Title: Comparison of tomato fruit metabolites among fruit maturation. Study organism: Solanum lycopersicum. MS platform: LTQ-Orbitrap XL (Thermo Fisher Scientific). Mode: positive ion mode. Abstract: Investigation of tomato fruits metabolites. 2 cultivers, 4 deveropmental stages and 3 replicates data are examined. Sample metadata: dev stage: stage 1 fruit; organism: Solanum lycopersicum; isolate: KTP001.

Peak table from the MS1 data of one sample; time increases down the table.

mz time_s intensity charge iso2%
222.097 56 5.4e4 - -
199.183 56 5.2e4 - -
190.018 56 5.2e4 - -
199.172 56 5.1e4 - -
206.102 56 5.0e4 - -
168.066 56 3.8e4 - -
104.053 57 2.1e5 - -
129.018 57 1.9e5 - -
326.072 57 1.4e5 - -
578.221 57 1.2e5 - -
578.110 57 1.1e5 - -
190.037 57 9.7e4 - -
190.082 57 9.5e4 - -
157.013 57 9.2e4 - -
578.239 57 8.9e4 - -
223.118 57 8.3e4 - -
190.086 57 8.0e4 - -
599.058 57 8.0e4 - -
152.054 57 6.7e4 - -
109.028 57 6.6e4 - -
578.272 57 6.5e4 - -
190.097 57 6.4e4 - -
578.153 57 5.9e4 - -
190.020 57 5.6e4 - -
578.302 57 5.3e4 - -
198.383 57 5.1e4 - -
199.175 57 4.4e4 - -
190.011 57 3.6e4 - -
189.989 57 3.4e4 - -
121.065 59 1.9e5 - -
524.197 59 1.8e5 - -
119.049 59 1.4e5 - -
578.131 59 1.3e5 - -
138.091 59 9.8e4 - -
578.140 59 8.8e4 - -
298.077 59 6.4e4 - -
362.145 59 5.4e4 - -
309.129 59 4.5e4 - -
110.004 59 3.9e4 - -
425.018 59 3.9e4 - -
